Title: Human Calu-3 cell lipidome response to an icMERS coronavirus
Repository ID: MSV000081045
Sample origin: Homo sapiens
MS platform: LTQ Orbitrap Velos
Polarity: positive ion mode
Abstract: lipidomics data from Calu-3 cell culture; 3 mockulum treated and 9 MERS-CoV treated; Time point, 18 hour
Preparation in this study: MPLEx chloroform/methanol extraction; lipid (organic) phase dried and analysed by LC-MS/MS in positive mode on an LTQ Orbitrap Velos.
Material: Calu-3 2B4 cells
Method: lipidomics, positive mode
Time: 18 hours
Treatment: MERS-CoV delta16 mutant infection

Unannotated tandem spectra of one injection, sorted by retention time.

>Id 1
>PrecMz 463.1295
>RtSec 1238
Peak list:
	455.115(8%)
	446.261(50%)
	445.375(100%)
	444.285(26%)
	428.396(12%)
	427.284(16%)
	420.324(12%)
	419.337(22%)
	417.399(11%)
	405.453(16%)
	403.342(24%)
	401.325(7%)
	388.225(7%)
	371.144(6%)
	335.858(6%)
	333.290(6%)
	318.332(8%)
	305.142(7%)
	255.191(10%)
	245.199(6%)
	227.262(8%)
	213.123(5%)

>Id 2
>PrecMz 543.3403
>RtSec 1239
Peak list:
	534.854(10%)
	526.448(43%)
	525.631(32%)
	508.435(7%)
	488.579(10%)
	487.284(100%)
	485.183(77%)
	483.196(16%)
	482.453(19%)
	480.410(8%)
	459.332(9%)
	458.233(29%)
	438.288(8%)
	430.394(7%)
	429.429(9%)
	389.186(10%)
	333.144(8%)
	330.016(6%)
	316.090(23%)
	315.205(28%)
	283.314(9%)
	215.084(21%)

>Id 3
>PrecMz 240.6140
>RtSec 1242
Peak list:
	224.261(13%)
	223.204(100%)
	212.220(4%)
	206.202(11%)
	205.177(47%)
	204.188(3%)
	195.214(8%)
	187.235(3%)
	185.240(4%)
	184.207(3%)
	183.171(4%)
	177.166(7%)
	153.066(4%)
	139.088(3%)
	128.119(3%)
	123.135(7%)
	121.022(2%)
	81.033(3%)

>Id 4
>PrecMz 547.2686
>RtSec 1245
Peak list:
	539.042(6%)
	530.541(44%)
	529.478(100%)
	528.429(24%)
	511.680(9%)
	507.945(6%)
	504.246(10%)
	491.347(92%)
	490.479(24%)
	489.032(12%)
	487.420(25%)
	486.273(5%)
	462.359(7%)
	433.271(5%)
	394.209(6%)
	389.023(5%)
	318.190(6%)
	295.309(7%)
	292.228(7%)
	255.276(9%)
	195.078(6%)
	171.199(5%)

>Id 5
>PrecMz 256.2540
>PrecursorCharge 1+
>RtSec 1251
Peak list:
	239.200(100%)
	238.243(14%)
	221.206(52%)
	220.205(8%)
	219.224(7%)
	200.209(2%)
	157.139(3%)
	137.097(2%)

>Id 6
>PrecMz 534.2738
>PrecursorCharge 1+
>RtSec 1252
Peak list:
	489.114(10%)
	478.246(14%)
	433.166(100%)
	432.496(5%)

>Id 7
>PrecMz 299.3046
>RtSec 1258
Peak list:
	285.279(2%)
	283.170(12%)
	282.277(14%)
	281.250(100%)
	279.341(3%)
	264.273(7%)
	243.249(8%)
	241.294(6%)
	229.291(2%)
	227.217(4%)
	225.118(5%)
	221.228(5%)
	214.939(6%)
	211.240(7%)
	210.264(4%)
	199.123(5%)
	187.165(4%)
	177.205(3%)
	171.139(2%)
	95.058(2%)

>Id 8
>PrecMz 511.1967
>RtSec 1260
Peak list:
	511.197(29%)
	455.135(100%)
	184.073(13%)
	104.107(4%)

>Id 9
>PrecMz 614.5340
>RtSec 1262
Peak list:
	599.711(5%)
	597.619(7%)
	596.570(5%)
	542.698(3%)
	529.384(3%)
	528.577(2%)
	503.522(18%)
	502.503(100%)
	501.477(11%)
	476.527(7%)
	475.485(35%)
	461.490(3%)
	415.236(3%)
	348.264(2%)
	140.011(6%)

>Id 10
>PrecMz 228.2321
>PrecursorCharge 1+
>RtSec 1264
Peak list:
	211.982(32%)
	211.193(100%)
	209.977(90%)
	193.168(57%)
	191.842(13%)
	191.192(11%)
	186.215(16%)
	172.146(34%)
	165.116(28%)
	158.141(33%)
	151.062(17%)
	137.052(16%)
	116.011(20%)
	114.034(24%)
	110.015(4%)
	102.062(89%)
	100.026(46%)
	99.094(17%)
	88.122(33%)
	85.047(6%)
	71.004(22%)
	56.998(5%)

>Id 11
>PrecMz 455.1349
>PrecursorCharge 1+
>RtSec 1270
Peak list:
	438.346(42%)
	437.384(100%)
	423.334(10%)
	419.404(11%)
	398.988(11%)
	397.431(8%)
	395.322(25%)
	391.308(6%)
	381.290(11%)
	370.162(6%)
	367.374(6%)
	337.311(6%)
	333.286(6%)
	325.330(12%)
	303.275(10%)
	294.221(10%)
	285.161(16%)
	252.247(6%)
	229.865(7%)
	227.119(9%)
	213.125(12%)
	185.085(7%)

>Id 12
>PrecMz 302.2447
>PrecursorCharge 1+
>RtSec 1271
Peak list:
	302.243(100%)
	286.103(5%)
	285.235(83%)
	284.309(8%)
	276.137(5%)
	267.232(2%)
	257.308(4%)
	247.267(4%)
	243.216(4%)
	233.250(2%)
	229.184(2%)
	219.089(4%)
	218.211(2%)
	209.158(2%)
	202.030(2%)
	201.221(5%)
	191.137(5%)
	177.125(9%)
	175.174(2%)
	149.018(2%)
	135.058(3%)

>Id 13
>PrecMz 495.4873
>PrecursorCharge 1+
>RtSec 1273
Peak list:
	478.462(40%)
	477.371(18%)
	439.281(4%)
	437.386(5%)
	435.507(9%)
	423.489(3%)
	421.420(3%)
	410.266(5%)
	407.328(2%)
	405.352(5%)
	363.327(4%)
	289.044(4%)
	254.193(100%)
	242.276(34%)
	184.075(7%)

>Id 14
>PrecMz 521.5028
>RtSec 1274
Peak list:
	504.480(4%)
	503.476(4%)
	280.265(100%)
	263.276(13%)
	242.224(15%)
	184.089(2%)

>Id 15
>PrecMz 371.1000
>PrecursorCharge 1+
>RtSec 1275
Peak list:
	355.070(17%)
	329.006(2%)
	310.996(2%)
	299.062(7%)
	285.009(100%)
	281.052(14%)
	268.977(5%)
	268.949(7%)
	266.999(63%)
	195.036(78%)
	184.856(4%)
	149.059(4%)
	149.045(8%)
	148.160(2%)
	118.982(2%)
	116.968(36%)
	91.877(2%)
	91.056(3%)

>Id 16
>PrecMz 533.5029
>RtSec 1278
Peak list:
	524.941(3%)
	516.601(4%)
	515.512(5%)
	473.422(2%)
	280.277(100%)
	263.206(12%)
	254.239(52%)
	245.233(8%)
	237.243(2%)

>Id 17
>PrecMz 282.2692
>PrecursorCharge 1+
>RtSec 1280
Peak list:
	265.216(100%)
	264.227(15%)
	247.189(36%)
	246.214(6%)
	245.202(4%)

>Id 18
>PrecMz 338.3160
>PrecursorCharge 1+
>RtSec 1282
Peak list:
	321.357(78%)
	320.250(100%)
	306.294(9%)
	296.103(19%)
	282.219(29%)
	281.220(12%)
	278.226(8%)
	268.114(7%)
	267.295(18%)
	254.162(9%)
	246.073(9%)
	240.058(7%)
	228.074(7%)
	226.123(9%)
	220.158(9%)
	210.986(7%)
	194.892(11%)
	182.056(7%)
	171.991(10%)
	146.900(11%)
	126.101(9%)
	95.058(10%)

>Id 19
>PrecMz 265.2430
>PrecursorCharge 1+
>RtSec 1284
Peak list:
	247.239(100%)
	246.241(73%)
	245.304(10%)
	176.060(9%)
	166.201(7%)
	165.170(10%)
	164.113(9%)
	163.175(10%)
	152.073(9%)
	151.150(9%)
	150.077(10%)
	149.067(10%)
	138.046(8%)
	137.074(11%)
	136.135(9%)
	124.121(11%)
	123.129(10%)
	109.996(12%)
	109.118(12%)
	96.077(7%)
	95.081(12%)
	81.091(7%)

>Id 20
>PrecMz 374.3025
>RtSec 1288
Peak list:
	358.195(44%)
	357.263(75%)
	356.374(100%)
	339.390(26%)
	331.303(15%)
	329.316(10%)
	327.933(10%)
	319.248(9%)
	316.346(11%)
	302.093(12%)
	294.252(14%)
	283.288(11%)
	278.264(15%)
	272.339(8%)
	261.285(15%)
	255.195(32%)
	247.274(10%)
	199.047(16%)
	191.130(10%)
	127.030(10%)
	124.100(10%)
	111.094(11%)

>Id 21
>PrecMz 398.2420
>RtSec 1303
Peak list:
	381.348(51%)
	380.417(100%)
	379.709(10%)
	367.338(13%)
	363.376(27%)
	356.168(8%)
	353.369(16%)
	352.230(10%)
	345.326(7%)
	338.244(41%)
	337.345(13%)
	336.250(9%)
	309.296(43%)
	300.271(7%)
	299.231(9%)
	295.304(11%)
	270.302(7%)
	233.258(10%)
	227.254(8%)
	192.129(7%)
	181.118(11%)
	125.063(12%)

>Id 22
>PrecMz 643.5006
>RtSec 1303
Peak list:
	643.501(100%)
	557.440(7%)
	531.376(45%)
	501.379(2%)
	489.378(3%)
	475.313(3%)
	445.315(12%)
	378.261(1%)
	377.253(1%)

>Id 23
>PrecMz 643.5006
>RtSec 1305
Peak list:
	557.497(11%)
	531.407(100%)
	501.457(2%)
	489.550(2%)
	475.420(3%)
	445.368(10%)
	378.277(5%)

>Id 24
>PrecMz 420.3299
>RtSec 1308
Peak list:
	266.284(100%)
	171.138(30%)

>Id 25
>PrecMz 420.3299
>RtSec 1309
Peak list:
	403.239(100%)
	266.257(33%)
	171.050(44%)

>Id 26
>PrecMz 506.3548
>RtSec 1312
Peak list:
	489.481(57%)
	488.417(90%)
	460.534(4%)
	448.345(15%)
	447.388(13%)
	445.429(11%)
	424.263(13%)
	421.316(12%)
	365.315(100%)
	323.380(8%)
	318.301(7%)
	290.816(4%)
	281.166(4%)
	241.100(6%)
	240.106(69%)
	227.112(6%)
	225.238(4%)
	217.081(5%)
	183.936(22%)
	181.086(31%)
	124.925(14%)
	104.129(17%)

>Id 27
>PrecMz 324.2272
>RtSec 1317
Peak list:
	307.343(29%)
	306.356(100%)
	305.281(10%)
	289.303(12%)
	288.288(18%)
	278.282(11%)
	268.316(31%)
	266.297(13%)
	264.251(16%)
	261.211(8%)
	247.301(7%)
	240.241(38%)
	233.146(8%)
	226.267(50%)
	212.206(30%)
	178.186(10%)
	170.113(12%)
	166.095(6%)
	165.133(7%)
	125.124(7%)
	123.128(7%)
	80.996(9%)

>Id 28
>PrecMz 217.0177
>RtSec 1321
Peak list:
	199.176(12%)
	175.200(23%)
	173.013(13%)
	161.094(40%)
	157.116(11%)
	155.093(8%)
	147.084(77%)
	133.022(100%)
	130.115(3%)
	119.096(33%)
	105.142(7%)
	99.094(3%)

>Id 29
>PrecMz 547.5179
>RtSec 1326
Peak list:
	530.436(3%)
	529.380(3%)
	280.207(100%)
	268.209(36%)
	263.180(13%)
	245.170(5%)

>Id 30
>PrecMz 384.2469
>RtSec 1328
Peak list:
	367.351(25%)
	366.287(100%)
	349.426(15%)
	348.661(12%)
	339.307(13%)
	333.365(10%)
	328.298(9%)
	326.221(11%)
	325.016(6%)
	324.290(73%)
	310.941(6%)
	302.319(37%)
	296.222(8%)
	267.211(7%)
	266.224(4%)
	262.715(4%)
	254.894(5%)
	252.307(6%)
	247.258(4%)
	217.066(4%)
	175.192(7%)
	103.025(12%)
